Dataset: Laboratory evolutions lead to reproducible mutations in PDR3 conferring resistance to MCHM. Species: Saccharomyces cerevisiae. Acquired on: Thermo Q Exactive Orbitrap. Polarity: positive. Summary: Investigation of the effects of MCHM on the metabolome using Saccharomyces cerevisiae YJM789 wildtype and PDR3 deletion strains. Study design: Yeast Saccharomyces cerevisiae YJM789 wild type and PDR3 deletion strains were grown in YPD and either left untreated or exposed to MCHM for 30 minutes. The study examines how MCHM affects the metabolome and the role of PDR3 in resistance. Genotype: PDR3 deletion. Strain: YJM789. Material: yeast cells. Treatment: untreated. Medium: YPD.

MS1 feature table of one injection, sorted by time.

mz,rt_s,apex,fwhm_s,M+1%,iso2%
604.333,26,7.7e4,6,-,-
318.228,26,6.8e4,8,-,-
430.244,26,1.1e6,3,25,-
211.127,26,4.2e5,3,-,-
218.103,26,2.5e5,7,-,-
235.039,26,1.0e5,10,-,-
283.167,26,6.1e4,6,-,-
213.139,27,1.6e6,3,-,-
191.155,27,1.4e6,6,13,-
166.142,27,6.1e5,4,-,-
244.264,27,6.1e5,4,-,-
189.139,27,1.2e5,4,-,-
709.515,27,1.1e5,28,-,-
231.252,27,8.2e4,14,-,-
262.180,27,8.1e4,14,-,-
362.254,27,7.8e4,6,-,-
192.175,27,7.1e4,5,-,-
212.103,28,2.2e6,4,9,-
199.123,28,1.9e6,3,-,-
266.165,28,7.3e5,4,-,-
195.077,28,7.0e5,4,-,-
171.077,28,5.9e5,4,-,-
197.111,28,3.8e5,3,-,-
215.155,28,1.5e5,3,-,-
144.081,28,1.4e5,6,-,-
144.175,28,1.4e5,3,-,-
119.046,28,1.2e5,3,-,-
358.368,28,1.2e5,18,-,-
249.054,28,1.1e5,13,-,-
330.228,28,8.8e4,19,-,-
125.071,28,8.3e4,4,-,-
177.139,29,9.4e5,4,-,-
201.087,29,7.2e5,6,-,-
252.150,29,3.7e5,3,-,-
226.119,29,2.1e5,4,-,-
330.337,29,1.6e5,21,-,-
356.353,29,1.5e5,4,-,-
175.123,29,1.1e5,6,-,-
245.051,29,9.7e4,4,-,-
328.285,29,7.2e4,7,-,-
